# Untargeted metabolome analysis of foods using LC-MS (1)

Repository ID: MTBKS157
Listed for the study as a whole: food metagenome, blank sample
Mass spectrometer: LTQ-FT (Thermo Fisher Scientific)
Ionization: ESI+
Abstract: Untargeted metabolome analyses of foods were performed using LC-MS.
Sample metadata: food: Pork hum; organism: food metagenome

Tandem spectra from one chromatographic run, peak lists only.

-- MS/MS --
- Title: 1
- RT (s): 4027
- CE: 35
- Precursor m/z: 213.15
177.061 / 3%,
184.996 / 1%,
195.040 / 100%

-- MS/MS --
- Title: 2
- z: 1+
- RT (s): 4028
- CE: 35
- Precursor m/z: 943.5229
775.455 / 11%,
797.117 / 100%,
915.892 / 26%,
926.615 / 13%

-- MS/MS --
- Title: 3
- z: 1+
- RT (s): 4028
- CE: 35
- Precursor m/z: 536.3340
500.241 / 3%,
517.702 / 7%,
518.416 / 100%

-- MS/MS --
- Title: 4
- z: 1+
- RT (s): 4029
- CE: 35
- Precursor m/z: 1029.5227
421.835 / 9%,
458.562 / 30%,
902.878 / 100%,
906.315 / 25%,
1000.937 / 46%,
1012.719 / 10%

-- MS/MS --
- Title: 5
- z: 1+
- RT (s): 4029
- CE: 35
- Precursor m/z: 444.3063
206.227 / 18%,
273.091 / 31%,
291.693 / 14%,
296.130 / 11%,
315.007 / 19%,
338.210 / 37%,
357.221 / 18%,
373.314 / 40%,
384.473 / 39%,
385.156 / 13%,
395.232 / 11%,
398.381 / 37%,
403.078 / 30%,
413.244 / 15%,
423.071 / 19%,
425.387 / 30%,
426.179 / 96%,
427.071 / 100%

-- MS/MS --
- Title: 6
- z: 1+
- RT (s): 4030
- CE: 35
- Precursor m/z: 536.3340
500.404 / 5%,
503.518 / 1%,
518.353 / 100%

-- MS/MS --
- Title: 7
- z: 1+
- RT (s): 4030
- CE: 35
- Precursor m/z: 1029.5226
383.079 / 45%,
431.269 / 15%,
681.280 / 51%,
692.696 / 45%,
900.111 / 72%,
913.061 / 100%

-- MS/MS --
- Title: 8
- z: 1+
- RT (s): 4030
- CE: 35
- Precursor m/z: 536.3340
212.969 / 2%,
247.979 / 1%,
255.207 / 3%,
275.299 / 3%,
316.297 / 2%,
358.276 / 2%,
364.036 / 2%,
405.392 / 3%,
440.418 / 6%,
456.467 / 1%,
459.532 / 1%,
478.285 / 3%,
488.235 / 2%,
501.827 / 3%,
518.622 / 76%,
519.536 / 100%

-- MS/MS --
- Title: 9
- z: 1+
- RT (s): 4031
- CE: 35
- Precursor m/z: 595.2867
277.215 / 12%,
282.693 / 5%,
360.915 / 8%,
395.412 / 8%,
421.514 / 13%,
433.027 / 8%,
441.407 / 5%,
447.327 / 16%,
495.419 / 7%,
503.331 / 9%,
511.143 / 11%,
521.307 / 9%,
530.592 / 14%,
541.877 / 7%,
551.433 / 44%,
554.460 / 14%,
560.615 / 6%,
577.092 / 100%

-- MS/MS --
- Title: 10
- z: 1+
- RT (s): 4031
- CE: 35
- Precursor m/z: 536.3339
440.524 / 1%,
499.490 / 2%,
500.462 / 3%,
517.501 / 9%,
518.403 / 100%

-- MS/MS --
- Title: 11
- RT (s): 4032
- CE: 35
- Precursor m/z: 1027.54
432.266 / 13%,
568.287 / 68%,
581.275 / 81%,
691.646 / 100%,
985.760 / 31%

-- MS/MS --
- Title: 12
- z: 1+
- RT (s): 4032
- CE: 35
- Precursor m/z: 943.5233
286.121 / 62%,
617.830 / 49%,
761.727 / 81%,
797.269 / 41%,
798.242 / 100%,
811.533 / 48%,
828.634 / 31%,
887.478 / 33%,
889.551 / 14%,
890.243 / 14%,
900.226 / 39%

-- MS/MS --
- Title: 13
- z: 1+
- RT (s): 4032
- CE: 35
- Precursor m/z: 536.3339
286.790 / 1%,
359.188 / 6%,
370.130 / 1%,
379.759 / 2%,
397.209 / 7%,
405.055 / 1%,
441.336 / 2%,
458.703 / 3%,
461.813 / 1%,
478.344 / 2%,
500.541 / 6%,
501.497 / 2%,
517.437 / 2%,
518.685 / 40%,
519.573 / 100%,
520.485 / 2%

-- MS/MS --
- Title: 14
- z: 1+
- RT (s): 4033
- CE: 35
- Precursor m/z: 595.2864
234.029 / 23%,
241.288 / 31%,
280.114 / 17%,
312.129 / 57%,
335.296 / 15%,
351.337 / 58%,
356.947 / 41%,
407.394 / 33%,
422.244 / 23%,
479.271 / 55%,
485.229 / 81%,
494.960 / 57%,
549.179 / 100%,
551.381 / 29%,
558.626 / 14%,
559.474 / 71%,
567.539 / 59%,
577.577 / 42%

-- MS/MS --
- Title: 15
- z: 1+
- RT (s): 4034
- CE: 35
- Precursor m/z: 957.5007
275.299 / 17%,
421.502 / 19%,
422.382 / 4%,
439.180 / 67%,
440.340 / 50%,
486.244 / 10%,
502.021 / 7%,
597.299 / 100%,
598.417 / 52%,
614.926 / 37%,
615.808 / 16%,
632.926 / 14%,
778.393 / 8%,
782.070 / 5%,
794.966 / 12%,
796.074 / 55%,
828.635 / 21%,
914.598 / 8%

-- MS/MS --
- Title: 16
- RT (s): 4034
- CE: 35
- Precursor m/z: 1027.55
276.248 / 27%,
409.502 / 24%,
451.465 / 48%,
841.568 / 37%,
878.519 / 27%,
882.229 / 14%,
904.115 / 82%,
1009.612 / 100%

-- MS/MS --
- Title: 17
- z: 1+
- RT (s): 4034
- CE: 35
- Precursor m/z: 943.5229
582.517 / 100%,
761.124 / 84%

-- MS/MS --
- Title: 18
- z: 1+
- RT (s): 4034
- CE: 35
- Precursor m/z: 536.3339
208.221 / 1%,
458.534 / 6%,
459.425 / 2%,
477.655 / 1%,
499.650 / 3%,
501.172 / 5%,
518.557 / 33%,
519.472 / 100%,
528.454 / 1%

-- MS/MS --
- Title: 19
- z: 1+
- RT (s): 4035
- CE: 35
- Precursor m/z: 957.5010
302.984 / 3%,
325.075 / 3%,
403.766 / 3%,
421.298 / 15%,
439.173 / 37%,
482.986 / 7%,
571.606 / 6%,
579.488 / 14%,
597.356 / 100%,
615.061 / 35%,
632.935 / 14%,
777.372 / 3%,
795.212 / 17%,
826.463 / 8%,
858.810 / 3%,
864.333 / 8%,
899.593 / 19%,
913.257 / 10%

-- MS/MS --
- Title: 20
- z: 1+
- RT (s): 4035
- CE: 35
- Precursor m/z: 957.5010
277.726 / 7%,
311.077 / 8%,
422.418 / 18%,
439.182 / 48%,
440.410 / 50%,
442.059 / 16%,
562.439 / 9%,
565.122 / 10%,
597.552 / 61%,
598.478 / 100%,
614.879 / 44%,
615.845 / 28%,
633.358 / 11%,
634.165 / 9%,
725.335 / 19%,
743.868 / 12%,
794.251 / 22%,
796.068 / 27%

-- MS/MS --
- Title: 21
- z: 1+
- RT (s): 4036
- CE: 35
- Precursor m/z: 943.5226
423.375 / 20%,
527.388 / 40%,
600.175 / 31%,
610.147 / 66%,
618.093 / 100%,
798.586 / 24%,
884.213 / 69%,
891.570 / 16%,
926.149 / 82%

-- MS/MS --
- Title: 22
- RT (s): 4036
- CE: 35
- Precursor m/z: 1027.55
320.103 / 13%,
415.730 / 16%,
554.616 / 11%,
801.121 / 94%,
827.191 / 23%,
845.637 / 23%,
848.071 / 29%,
920.872 / 100%

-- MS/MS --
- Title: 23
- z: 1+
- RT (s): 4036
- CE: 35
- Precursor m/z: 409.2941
138.828 / 4%,
255.834 / 2%,
278.942 / 2%,
349.407 / 23%,
362.897 / 6%,
365.300 / 2%,
373.250 / 100%,
391.283 / 91%,
392.370 / 10%

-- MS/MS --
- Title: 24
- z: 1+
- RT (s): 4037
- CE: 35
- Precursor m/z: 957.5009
301.341 / 18%,
404.674 / 38%,
422.227 / 11%,
439.294 / 56%,
440.005 / 60%,
551.034 / 11%,
580.543 / 12%,
597.460 / 59%,
598.419 / 33%,
614.980 / 52%,
615.865 / 100%,
714.606 / 12%,
775.430 / 17%,
777.510 / 13%,
783.604 / 67%,
795.379 / 38%,
796.736 / 12%,
860.529 / 22%

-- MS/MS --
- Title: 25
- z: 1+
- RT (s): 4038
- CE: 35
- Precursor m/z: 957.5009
320.946 / 25%,
420.934 / 80%,
439.527 / 14%,
441.253 / 44%,
460.478 / 29%,
569.640 / 12%,
583.672 / 13%,
597.357 / 23%,
598.337 / 14%,
599.376 / 100%,
615.811 / 23%,
845.433 / 11%,
922.911 / 58%,
941.248 / 79%,
942.076 / 23%

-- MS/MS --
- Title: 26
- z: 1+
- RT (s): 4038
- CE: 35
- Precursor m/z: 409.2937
182.115 / 4%,
236.987 / 2%,
243.736 / 2%,
251.196 / 1%,
268.222 / 3%,
297.064 / 3%,
313.204 / 12%,
337.302 / 4%,
342.206 / 2%,
349.166 / 3%,
351.295 / 27%,
352.245 / 4%,
355.382 / 19%,
373.282 / 100%,
381.154 / 4%,
390.404 / 6%,
391.341 / 70%,
392.164 / 8%

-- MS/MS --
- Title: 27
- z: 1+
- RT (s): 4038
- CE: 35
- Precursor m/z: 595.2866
172.967 / 6%,
335.352 / 11%,
353.349 / 22%,
363.249 / 16%,
369.415 / 7%,
416.488 / 12%,
421.494 / 8%,
463.278 / 8%,
481.208 / 19%,
495.450 / 7%,
533.558 / 8%,
534.529 / 7%,
535.183 / 12%,
551.620 / 10%,
559.231 / 9%,
567.624 / 7%,
576.312 / 49%,
577.388 / 100%

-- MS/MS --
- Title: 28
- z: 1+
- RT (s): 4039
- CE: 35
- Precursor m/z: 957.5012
266.861 / 13%,
431.527 / 15%,
502.882 / 21%,
564.909 / 27%,
598.650 / 25%,
599.431 / 8%,
617.135 / 14%,
712.576 / 17%,
751.976 / 20%,
757.533 / 12%,
778.144 / 15%,
796.485 / 65%,
866.663 / 75%,
868.218 / 49%,
930.985 / 100%,
937.274 / 8%,
940.645 / 9%,
941.638 / 11%

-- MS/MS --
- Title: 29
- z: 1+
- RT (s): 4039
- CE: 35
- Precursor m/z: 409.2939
160.863 / 8%,
164.202 / 3%,
175.069 / 2%,
231.225 / 7%,
279.158 / 5%,
287.197 / 11%,
294.188 / 3%,
318.785 / 4%,
335.285 / 3%,
338.069 / 6%,
339.393 / 3%,
351.244 / 6%,
355.282 / 11%,
367.263 / 6%,
373.298 / 100%,
391.435 / 56%,
392.380 / 10%,
400.883 / 5%

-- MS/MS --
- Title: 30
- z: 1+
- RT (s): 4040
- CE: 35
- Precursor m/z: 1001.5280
738.009 / 35%,
743.586 / 91%,
982.725 / 100%
